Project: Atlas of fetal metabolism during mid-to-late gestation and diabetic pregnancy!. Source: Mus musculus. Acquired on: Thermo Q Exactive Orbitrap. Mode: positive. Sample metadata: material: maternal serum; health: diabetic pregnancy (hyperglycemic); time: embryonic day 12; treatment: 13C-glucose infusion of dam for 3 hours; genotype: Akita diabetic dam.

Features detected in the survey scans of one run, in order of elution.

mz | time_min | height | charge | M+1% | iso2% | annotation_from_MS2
208.154 | 2.31 | 2.4e6 | 1 | 11 | - | C9H22NO4+
188.128 | 2.31 | 1.5e6 | - | - | - |
385.341 | 2.36 | 5.0e5 | 1 | 36 | - |
118.086 | 2.41 | 1.1e6 | - | - | - | C5H12NO2+
251.102 | 2.41 | 7.2e5 | 1 | 18 | - |
192.068 | 2.41 | 6.2e5 | - | - | - |
158.081 | 2.41 | 4.4e5 | - | - | - |
247.107 | 2.46 | 1.2e6 | 1 | 16 | - |
123.055 | 2.56 | 1.6e7 | 1 | 7 | - |
202.180 | 2.56 | 4.8e6 | 1 | 12 | - |
404.326 | 2.61 | 5.2e5 | 1 | 28 | - |
153.065 | 2.72 | 6.7e6 | 1 | 8 | - |
282.294 | 2.72 | 5.4e5 | - | - | - |
259.128 | 2.77 | 8.3e6 | 1 | 12 | 1 |
148.042 | 2.77 | 8.3e5 | 1 | 9 | - |
250.093 | 2.77 | 6.4e5 | 1 | 8 | - |
146.027 | 2.82 | 2.5e6 | 1 | 6 | 4 | C5H8NO2S+
233.091 | 2.82 | 6.8e5 | 1 | 13 | - |
180.065 | 2.82 | 5.2e5 | - | - | - |
188.091 | 2.82 | 4.5e5 | - | - | - |
144.065 | 2.82 | 4.4e5 | 1 | 10 | - |
271.074 | 2.87 | 4.3e5 | 1 | 14 | - |
232.154 | 2.97 | 7.2e5 | 1 | 13 | - |
282.152 | 3.02 | 4.4e5 | - | - | - |
104.071 | 3.07 | 1.0e6 | - | - | - | C4H10NO2+
206.081 | 3.23 | 2.3e6 | 1 | 13 | - | Indolelactic acid, C11H11NO3 [M+H]+
224.091 | 3.23 | 5.1e5 | 1 | 13 | - |
164.091 | 3.23 | 5.0e5 | 1 | 6 | - |
134.081 | 3.23 | 4.3e5 | - | - | - |
245.112 | 3.28 | 1.1e6 | 1 | 11 | - | C10H17N2O5+
220.117 | 3.49 | 2.6e6 | 1 | 10 | 1 | pantothenic acid, C9H17NO5 [M+H]+
134.027 | 3.49 | 1.9e6 | 1 | 5 | 4 |
134.060 | 3.49 | 1.4e6 | 1 | 9 | - |
218.138 | 3.71 | 6.1e5 | 1 | 18 | 7 |
166.086 | 3.81 | 1.2e7 | - | - | - | C9H12NO2+
258.169 | 3.81 | 6.6e5 | 1 | 14 | - |
148.060 | 3.87 | 7.5e5 | 1 | 6 | - |
235.128 | 3.87 | 6.1e5 | 1 | 8 | - |
114.066 | 3.92 | 2.1e7 | 1 | 4 | - |
166.073 | 3.92 | 5.8e5 | - | - | - |
192.068 | 3.92 | 4.9e5 | 1 | 8 | - |
227.124 | 3.92 | 4.5e5 | 1 | 8 | - |
158.117 | 3.97 | 4.7e6 | 1 | 9 | - | C8H16NO2+
132.065 | 4.03 | 1.2e6 | 1 | 7 | - | C5H10NO3+
166.086 | 4.08 | 4.5e7 | 1 | 10 | - | C9H12NO2+
120.081 | 4.08 | 5.2e6 | 1 | 8 | 3 | C8H10N+
377.172 | 4.08 | 5.3e5 | 1 | 15 | 4 |
150.076 | 4.13 | 2.1e6 | 1 | 6 | - | C5H12NO4+
275.123 | 4.13 | 5.8e5 | 1 | 13 | - |
137.080 | 4.24 | 1.8e6 | 1 | 6 | - | C5H13O4+
154.107 | 4.24 | 6.3e5 | 1 | 5 | - |
88.076 | 4.29 | 1.7e6 | 1 | 4 | - |
162.076 | 4.29 | 6.6e5 | 1 | 8 | - | C6H12NO4+
112.051 | 4.40 | 1.5e6 | 1 | 5 | - |
228.097 | 4.40 | 1.3e6 | 1 | 11 | 1 |
343.188 | 4.40 | 4.3e5 | 1 | 13 | - |
144.101 | 4.45 | 9.4e6 | 1 | 7 | - |
132.060 | 4.45 | 5.8e5 | 1 | 7 | - |
132.084 | 4.45 | 5.7e5 | 1 | 7 | - |
132.117 | 4.45 | 5.3e5 | 1 | 8 | - |
132.102 | 4.51 | 5.8e7 | 1 | 0 | 1 |
133.105 | 4.51 | 4.2e6 | 1 | 3 | - |
86.097 | 4.51 | 2.0e6 | 1 | 6 | - |
209.091 | 4.51 | 1.3e6 | 1 | 10 | - | Kynurenine, C10H12N2O3 [M+H]+
76.076 | 4.56 | 5.5e5 | 1 | 5 | - |
204.089 | 4.56 | 4.4e5 | 1 | 11 | - |
204.122 | 4.61 | 5.4e7 | 1 | 10 | 1 | C9H18NO4+
198.087 | 4.61 | 1.5e6 | 1 | 9 | - | N-Acetylhistidine, C8H11N3O3 [M+H]+
164.091 | 4.61 | 5.4e5 | 1 | 7 | - |
132.085 | 4.61 | 4.8e5 | 1 | 9 | - |
121.072 | 4.67 | 1.4e7 | 1 | 11 | - |
204.092 | 4.67 | 4.5e5 | 1 | 11 | - |
118.086 | 4.72 | 8.5e7 | 1 | 1 | - |
204.154 | 4.72 | 4.7e5 | 1 | 11 | - |
118.119 | 4.77 | 7.7e5 | - | - | - |
132.084 | 4.77 | 4.6e5 | - | - | - |
118.100 | 4.82 | 1.4e6 | 1 | 5 | - |
118.082 | 4.82 | 9.5e5 | - | - | - |
118.071 | 4.82 | 8.8e5 | 1 | 9 | - |
118.082 | 4.82 | 7.6e5 | - | - | - |
132.143 | 4.82 | 4.7e5 | - | - | - |
118.086 | 4.88 | 1.2e8 | 1 | 0 | - |
119.089 | 4.88 | 6.7e6 | 1 | 2 | 2 |
248.148 | 4.88 | 2.7e6 | 1 | 12 | 1 | CAR 4:0;O, C11H21NO5 [M+H]+
133.031 | 4.88 | 1.4e6 | 1 | 7 | 5 |
320.180 | 4.88 | 4.4e5 | 1 | 20 | 17 |
118.120 | 4.93 | 1.4e6 | 1 | 6 | - |
118.090 | 4.93 | 9.8e5 | 1 | 8 | 51 |
150.058 | 4.98 | 2.5e7 | 1 | 0 | 4 | Methionine, C5H11NO2S [M+H]+
189.086 | 4.98 | 1.4e6 | 1 | 16 | 10 |
151.061 | 4.98 | 1.4e6 | 1 | 8 | 5 |
118.090 | 4.98 | 7.4e5 | 1 | 10 | 68 |
304.149 | 4.98 | 5.5e5 | 1 | 12 | - |
118.053 | 5.03 | 1.1e6 | - | - | - |
227.078 | 5.03 | 9.1e5 | 1 | 12 | - |
118.101 | 5.08 | 9.9e5 | - | - | - |
223.128 | 5.08 | 8.8e5 | 1 | 9 | - |
118.073 | 5.08 | 7.4e5 | - | - | - |
205.096 | 5.14 | 1.6e7 | 1 | 12 | - | C11H13N2O2+
188.070 | 5.14 | 6.2e6 | 1 | 12 | 1 |
